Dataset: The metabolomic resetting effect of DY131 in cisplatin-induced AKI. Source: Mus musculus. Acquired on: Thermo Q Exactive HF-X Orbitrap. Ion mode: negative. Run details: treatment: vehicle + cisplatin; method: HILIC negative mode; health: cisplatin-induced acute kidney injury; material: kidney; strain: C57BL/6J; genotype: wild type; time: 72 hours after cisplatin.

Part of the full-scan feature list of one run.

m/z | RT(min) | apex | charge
192.066 | 0.07 | 1.8e4 | -
150.022 | 0.17 | 2.3e4 | -
191.988 | 0.18 | 1.6e4 | -
116.070 | 0.20 | 7.2e4 | -
169.061 | 0.20 | 2.2e4 | -
191.107 | 0.20 | 1.7e4 | -
153.029 | 0.22 | 1.7e4 | -
374.894 | 0.22 | 1.2e4 | -
253.217 | 0.23 | 2.2e4 | -
184.937 | 0.23 | 1.8e4 | -
199.058 | 0.25 | 1.6e4 | -
282.251 | 0.26 | 1.8e4 | -
253.092 | 0.26 | 1.7e4 | -
223.019 | 0.26 | 1.6e4 | -
164.020 | 0.30 | 2.6e4 | -
150.022 | 0.36 | 2.8e4 | -
109.051 | 0.54 | 2.7e5 | -
85.003 | 0.56 | 2.0e5 | -
98.023 | 0.57 | 2.8e5 | -
73.028 | 0.57 | 1.4e5 | -
88.003 | 0.57 | 1.3e5 | -
451.089 | 0.59 | 2.4e5 | -
82.953 | 0.59 | 1.3e5 | -
163.017 | 0.59 | 1.1e5 | -
158.060 | 0.68 | 2.3e5 | -
112.050 | 0.69 | 2.8e5 | -
125.928 | 0.71 | 1.5e5 | -
148.972 | 0.71 | 1.5e5 | -
377.236 | 0.74 | 2.9e5 | -
155.960 | 0.74 | 1.5e5 | -
165.054 | 0.74 | 1.4e5 | -
344.153 | 0.75 | 2.7e5 | -
482.120 | 0.75 | 2.1e5 | -
121.971 | 0.75 | 1.6e5 | -
179.037 | 0.75 | 1.1e5 | -
203.019 | 0.75 | 8.6e4 | -
451.089 | 0.78 | 2.3e5 | -
111.019 | 0.78 | 2.0e5 | -
85.003 | 0.78 | 1.8e5 | -
476.278 | 0.80 | 2.2e5 | -
73.028 | 0.80 | 2.0e5 | -
166.993 | 0.80 | 1.5e5 | -
109.941 | 0.80 | 1.3e5 | -
496.246 | 0.80 | 8.7e4 | -
221.154 | 0.81 | 2.0e5 | -
207.050 | 0.81 | 8.7e4 | -
188.019 | 0.83 | 2.9e5 | -
136.942 | 0.83 | 2.0e5 | -
146.023 | 0.83 | 1.9e5 | -
152.034 | 0.83 | 1.4e5 | -
258.007 | 0.83 | 8.7e4 | -
195.138 | 0.84 | 9.2e4 | -
149.985 | 0.84 | 7.1e4 | -
448.245 | 0.84 | 5.9e4 | -
225.006 | 0.86 | 1.8e5 | -
179.996 | 0.86 | 7.9e4 | -
83.024 | 0.87 | 2.0e5 | -
185.027 | 0.87 | 9.8e4 | -
241.011 | 0.87 | 6.2e4 | -
353.964 | 0.87 | 5.4e4 | -
349.962 | 0.89 | 2.4e5 | -
350.964 | 0.89 | 1.3e5 | -
172.024 | 0.89 | 1.2e5 | -
213.149 | 0.89 | 1.0e5 | -
355.966 | 0.89 | 7.2e4 | -
239.165 | 0.89 | 6.3e4 | -
169.122 | 0.90 | 2.0e5 | -
347.962 | 0.90 | 1.9e5 | -
373.295 | 0.90 | 1.0e5 | -
153.018 | 0.90 | 8.6e4 | -
248.096 | 0.90 | 6.5e4 | -
229.001 | 0.90 | 6.2e4 | -
198.040 | 0.90 | 5.8e4 | -
84.008 | 0.90 | 5.6e4 | -
204.050 | 0.90 | 5.4e4 | -
176.034 | 0.90 | 4.8e4 | -
144.029 | 0.92 | 1.9e5 | -
259.012 | 0.92 | 1.8e5 | -
736.521 | 0.92 | 1.3e5 | -
159.065 | 0.92 | 7.8e4 | -
241.180 | 0.92 | 7.7e4 | -
92.024 | 0.92 | 6.7e4 | -
91.054 | 0.92 | 6.1e4 | -
423.239 | 0.92 | 5.6e4 | -
405.227 | 0.92 | 3.2e4 | -
239.997 | 0.92 | 2.8e4 | -
419.256 | 0.93 | 1.3e5 | -
202.017 | 0.93 | 8.2e4 | -
272.231 | 0.93 | 3.0e4 | -
127.002 | 0.95 | 1.1e5 | -
206.154 | 0.95 | 6.1e4 | -
105.018 | 0.95 | 4.4e4 | -
193.008 | 0.95 | 3.9e4 | -
234.080 | 0.96 | 2.1e5 | -
391.225 | 0.96 | 1.9e5 | -
100.003 | 0.96 | 1.4e5 | -
236.095 | 0.96 | 1.2e5 | -
384.257 | 0.96 | 7.8e4 | -
158.008 | 0.96 | 6.9e4 | -
780.518 | 0.96 | 6.6e4 | -
282.988 | 0.98 | 1.9e5 | -
239.030 | 0.98 | 1.7e5 | -
209.001 | 0.98 | 9.2e4 | -
323.026 | 0.98 | 7.2e4 | -
783.517 | 0.99 | 2.4e5 | 1
482.120 | 0.99 | 1.9e5 | -
214.035 | 0.99 | 1.1e5 | -
323.259 | 0.99 | 1.0e5 | -
377.246 | 1.01 | 1.7e5 | -
154.036 | 1.01 | 1.4e5 | -
736.491 | 1.01 | 8.9e4 | -
216.014 | 1.01 | 7.8e4 | -
360.149 | 1.01 | 5.7e4 | -
76.969 | 1.01 | 4.8e4 | -
269.212 | 1.02 | 2.9e5 | -
309.170 | 1.02 | 2.6e5 | -
368.262 | 1.02 | 5.3e4 | -
267.196 | 1.04 | 1.8e5 | -
179.037 | 1.04 | 1.1e5 | -
109.941 | 1.04 | 7.2e4 | -
229.944 | 1.04 | 6.9e4 | -
243.196 | 1.05 | 1.7e5 | -
342.247 | 1.05 | 1.4e5 | -
217.002 | 1.05 | 1.1e5 | -
719.487 | 1.05 | 8.7e4 | -
714.508 | 1.05 | 5.7e4 | -
150.055 | 1.05 | 4.1e4 | -
132.073 | 1.05 | 3.4e4 | -
259.012 | 1.07 | 2.8e5 | -
239.164 | 1.07 | 1.9e5 | -
792.578 | 1.07 | 1.7e5 | -
721.502 | 1.07 | 1.3e5 | -
193.071 | 1.07 | 8.8e4 | -
889.579 | 1.07 | 8.1e4 | -
156.000 | 1.07 | 7.6e4 | -
218.048 | 1.07 | 7.3e4 | -
231.941 | 1.07 | 6.9e4 | -
133.049 | 1.07 | 6.1e4 | -
241.180 | 1.08 | 2.5e5 | -
892.607 | 1.08 | 2.2e5 | 1
890.589 | 1.08 | 1.5e5 | 1
874.594 | 1.08 | 1.1e5 | -
248.079 | 1.08 | 4.2e4 | -
824.581 | 1.11 | 1.1e5 | -
793.578 | 1.11 | 7.3e4 | -
183.022 | 1.11 | 5.9e4 | -
888.576 | 1.14 | 1.4e5 | -
185.117 | 1.14 | 1.3e5 | -
84.008 | 1.14 | 4.4e4 | -
97.039 | 1.18 | 1.7e5 | -
220.917 | 1.18 | 1.2e5 | -
320.081 | 1.18 | 1.2e5 | -
163.006 | 1.18 | 8.2e4 | -
210.060 | 1.18 | 6.4e4 | -
191.019 | 1.19 | 5.6e4 | -
169.086 | 1.19 | 5.4e4 | -
182.012 | 1.21 | 6.4e4 | -
71.013 | 1.24 | 1.7e5 | -
174.016 | 1.24 | 1.0e5 | -
72.008 | 1.24 | 3.5e4 | -
451.089 | 1.25 | 8.6e4 | -
222.914 | 1.25 | 8.4e4 | -
187.133 | 1.25 | 6.4e4 | -
347.025 | 1.25 | 2.6e4 | -
331.059 | 1.27 | 9.6e4 | -
194.989 | 1.27 | 8.0e4 | -
165.055 | 1.27 | 3.6e4 | -
250.144 | 1.27 | 2.9e4 | -
273.024 | 1.28 | 2.0e5 | -
787.511 | 1.28 | 6.9e4 | -
980.586 | 1.28 | 4.3e4 | -
254.175 | 1.28 | 3.6e4 | -
326.187 | 1.28 | 3.2e4 | -
237.062 | 1.30 | 2.0e5 | -
826.594 | 1.30 | 1.7e5 | -
867.594 | 1.30 | 1.7e5 | -
372.986 | 1.30 | 1.4e5 | -
130.022 | 1.30 | 9.0e4 | -
309.058 | 1.30 | 7.0e4 | -
316.122 | 1.30 | 6.7e4 | -
125.928 | 1.31 | 1.2e5 | -
215.164 | 1.31 | 1.2e5 | -
179.996 | 1.31 | 8.1e4 | -
103.002 | 1.31 | 6.4e4 | -
103.980 | 1.31 | 5.3e4 | -
213.149 | 1.33 | 1.3e5 | -
199.097 | 1.33 | 1.3e5 | -
123.978 | 1.34 | 1.8e5 | -
264.091 | 1.34 | 1.7e5 | -
874.596 | 1.34 | 1.0e5 | -
218.030 | 1.34 | 4.8e4 | -
196.010 | 1.36 | 2.4e5 | -
892.582 | 1.36 | 1.9e5 | -
420.998 | 1.36 | 6.8e4 | -
928.616 | 1.36 | 5.9e4 | -
916.582 | 1.37 | 2.4e5 | 1
896.613 | 1.37 | 8.7e4 | -
110.697 | 1.39 | 2.8e5 | -
111.341 | 1.39 | 2.8e5 | -
920.612 | 1.39 | 7.7e4 | -
245.029 | 1.39 | 5.2e4 | -
902.602 | 1.40 | 2.3e5 | 1
136.942 | 1.40 | 1.4e5 | -
894.599 | 1.40 | 9.7e4 | -
84.008 | 1.40 | 6.0e4 | -
289.068 | 1.40 | 5.1e4 | -
166.050 | 1.43 | 1.1e5 | -
889.580 | 1.43 | 6.1e4 | -
239.997 | 1.43 | 4.2e4 | -
824.581 | 1.45 | 7.2e4 | -
892.607 | 1.46 | 1.3e5 | -
110.043 | 1.46 | 9.3e4 | -
874.595 | 1.46 | 5.8e4 | -
278.106 | 1.48 | 1.7e5 | -
878.622 | 1.48 | 3.7e4 | -
72.008 | 1.48 | 2.8e4 | -
156.990 | 1.49 | 7.2e4 | -
218.030 | 1.49 | 3.5e4 | -
179.055 | 1.51 | 1.7e5 | -
97.039 | 1.51 | 1.3e5 | -
290.106 | 1.51 | 3.8e4 | -
135.049 | 1.52 | 1.2e5 | -
451.089 | 1.52 | 8.3e4 | -
792.576 | 1.52 | 6.1e4 | -
357.107 | 1.52 | 5.5e4 | -
109.941 | 1.52 | 5.5e4 | -
308.099 | 1.54 | 2.0e5 | -
153.472 | 1.55 | 4.1e4 | -
213.016 | 1.57 | 5.6e4 | -
128.034 | 1.58 | 2.7e5 | -
296.081 | 1.58 | 2.6e5 | -
178.050 | 1.58 | 1.9e5 | -
531.272 | 1.58 | 1.2e5 | -
96.959 | 1.58 | 1.1e5 | -
277.059 | 1.58 | 5.5e4 | -
127.112 | 1.60 | 2.4e5 | -
325.183 | 1.60 | 2.0e5 | 1
153.091 | 1.60 | 1.4e5 | -
183.102 | 1.60 | 1.2e5 | -
399.311 | 1.60 | 1.1e5 | -
211.047 | 1.60 | 1.0e5 | -
347.025 | 1.60 | 1.0e5 | -
222.044 | 1.60 | 8.6e4 | -
186.076 | 1.60 | 6.4e4 | -
208.008 | 1.60 | 5.7e4 | -
339.199 | 1.60 | 5.6e4 | -
162.019 | 1.60 | 5.6e4 | -
152.985 | 1.60 | 5.3e4 | -
107.035 | 1.60 | 3.9e4 | -
175.983 | 1.61 | 2.9e5 | -
254.981 | 1.61 | 2.6e5 | -
127.002 | 1.61 | 1.6e5 | -
144.029 | 1.61 | 1.4e5 | -
212.001 | 1.61 | 1.4e5 | -
86.023 | 1.61 | 1.1e5 | -
227.201 | 1.61 | 8.6e4 | -
893.611 | 1.61 | 8.2e4 | 1
254.175 | 1.61 | 6.5e4 | -
160.024 | 1.61 | 6.2e4 | -
699.517 | 1.61 | 4.7e4 | -
742.538 | 1.63 | 2.9e5 | -
83.013 | 1.63 | 2.2e5 | -
736.493 | 1.63 | 1.9e5 | -
297.152 | 1.63 | 1.7e5 | -
131.993 | 1.63 | 1.6e5 | -
303.232 | 1.63 | 1.6e5 | -
116.034 | 1.63 | 1.2e5 | -
700.526 | 1.63 | 1.1e5 | -
351.056 | 1.63 | 1.0e5 | -
289.092 | 1.63 | 5.5e4 | -
90.026 | 1.63 | 5.5e4 | -
269.992 | 1.64 | 1.9e5 | -
327.232 | 1.64 | 1.7e5 | -
154.036 | 1.64 | 1.4e5 | -
293.175 | 1.64 | 1.3e5 | -
221.029 | 1.64 | 1.2e5 | -
105.018 | 1.64 | 7.3e4 | -
715.512 | 1.64 | 7.3e4 | -
209.045 | 1.64 | 6.4e4 | -
251.016 | 1.64 | 6.2e4 | -
401.327 | 1.64 | 5.9e4 | -
250.075 | 1.64 | 5.9e4 | -
191.019 | 1.66 | 2.4e5 | -
199.060 | 1.66 | 1.9e5 | -
409.272 | 1.66 | 1.9e5 | 1
121.991 | 1.66 | 1.6e5 | -
237.061 | 1.66 | 1.5e5 | -
126.030 | 1.66 | 1.4e5 | -
217.065 | 1.66 | 1.3e5 | -
698.513 | 1.66 | 1.1e5 | -
329.176 | 1.66 | 1.1e5 | -
100.003 | 1.66 | 9.8e4 | -
720.498 | 1.66 | 6.4e4 | -
219.007 | 1.67 | 2.8e5 | -
253.216 | 1.67 | 1.5e5 | -
309.170 | 1.69 | 1.8e5 | -
138.969 | 1.69 | 1.2e5 | -
214.017 | 1.69 | 8.7e4 | -
78.918 | 1.69 | 4.1e4 | -
244.137 | 1.70 | 2.4e5 | -
215.165 | 1.70 | 5.3e4 | -
242.122 | 1.70 | 4.4e4 | -
236.023 | 1.70 | 3.7e4 | -
184.072 | 1.72 | 2.8e4 | -
169.086 | 1.73 | 2.8e5 | -
158.910 | 1.73 | 2.5e4 | -
307.024 | 1.75 | 8.8e4 | -
309.058 | 1.75 | 7.4e4 | -
294.046 | 1.75 | 5.9e4 | -
149.985 | 1.75 | 4.1e4 | -
224.059 | 1.76 | 2.3e5 | -
216.014 | 1.76 | 4.3e4 | -
172.024 | 1.76 | 4.3e4 | -
329.030 | 1.78 | 7.2e4 | -
170.008 | 1.79 | 5.0e4 | -
303.002 | 1.79 | 3.8e4 | -
202.026 | 1.81 | 2.2e5 | -
827.597 | 1.81 | 6.9e4 | -
825.582 | 1.81 | 4.9e4 | -
264.981 | 1.81 | 4.6e4 | -
256.031 | 1.81 | 4.0e4 | -
353.084 | 1.81 | 3.8e4 | -
894.620 | 1.82 | 4.1e4 | -
185.081 | 1.84 | 5.2e4 | -
278.070 | 1.84 | 3.4e4 | -
331.078 | 1.85 | 6.5e4 | -
280.236 | 1.85 | 5.1e4 | -
290.063 | 1.85 | 4.6e4 | -
184.060 | 1.87 | 9.4e4 | -
270.976 | 1.87 | 8.2e4 | -
94.029 | 1.87 | 7.4e4 | -
263.043 | 1.87 | 5.4e4 | -
245.140 | 1.87 | 3.1e4 | -
170.996 | 1.88 | 2.0e5 | -
103.980 | 1.88 | 6.2e4 | -
156.000 | 1.90 | 5.8e4 | -
824.580 | 1.90 | 5.3e4 | -
870.615 | 1.90 | 5.0e4 | -
828.608 | 1.90 | 4.7e4 | -
187.036 | 1.92 | 1.4e5 | -
284.992 | 1.92 | 8.2e4 | -
250.087 | 1.92 | 2.8e4 | -
930.569 | 1.92 | 2.5e4 | -
304.103 | 1.93 | 3.0e4 | -
298.156 | 1.95 | 3.3e4 | -
153.029 | 1.95 | 3.0e4 | -
164.020 | 1.96 | 1.8e5 | -
279.101 | 1.96 | 1.8e5 | -
838.559 | 1.96 | 6.5e4 | -
278.987 | 1.96 | 2.8e4 | -
482.119 | 1.96 | 2.6e4 | -
112.050 | 1.98 | 2.0e5 | -
437.073 | 1.98 | 9.2e4 | -
92.024 | 1.98 | 5.8e4 | -
242.175 | 1.99 | 2.4e5 | 1
193.008 | 1.99 | 4.2e4 | -
208.984 | 1.99 | 2.7e4 | -
225.149 | 2.01 | 8.6e4 | -
195.087 | 2.02 | 2.8e5 | -
107.049 | 2.02 | 4.7e4 | -
135.065 | 2.04 | 2.9e5 | -
284.267 | 2.04 | 3.5e4 | -
303.002 | 2.04 | 3.3e4 | -
72.008 | 2.04 | 2.6e4 | -
170.045 | 2.04 | 2.1e4 | -
180.033 | 2.05 | 2.9e5 | -
393.049 | 2.05 | 2.4e5 | 1
236.059 | 2.05 | 8.8e4 | -
149.968 | 2.05 | 8.3e4 | -
241.011 | 2.05 | 6.5e4 | -
820.599 | 2.05 | 6.5e4 | -
213.112 | 2.05 | 6.1e4 | -
206.154 | 2.05 | 5.4e4 | -
531.271 | 2.05 | 4.3e4 | -
179.034 | 2.07 | 2.3e5 | -
109.941 | 2.07 | 5.5e4 | -
726.542 | 2.08 | 4.9e4 | -
112.003 | 2.11 | 2.7e5 | -
156.004 | 2.11 | 4.4e4 | -
210.149 | 2.11 | 4.2e4 | -
768.544 | 2.13 | 1.7e5 | -
304.104 | 2.13 | 2.9e4 | -
249.152 | 2.14 | 3.1e4 | -
276.029 | 2.14 | 2.7e4 | -
167.969 | 2.14 | 2.3e4 | -
177.980 | 2.16 | 2.1e5 | -
230.121 | 2.16 | 5.5e4 | -
172.035 | 2.17 | 2.8e5 | -
215.041 | 2.17 | 1.5e5 | -
250.038 | 2.17 | 1.4e5 | -
83.024 | 2.17 | 1.2e5 | -
264.091 | 2.17 | 6.0e4 | -
469.099 | 2.17 | 4.4e4 | -
226.144 | 2.17 | 4.1e4 | -
804.611 | 2.19 | 5.4e4 | -
725.529 | 2.19 | 5.2e4 | -
845.610 | 2.20 | 2.8e5 | -
482.119 | 2.20 | 3.8e4 | -
802.595 | 2.22 | 1.6e5 | -
93.972 | 2.22 | 1.4e5 | -
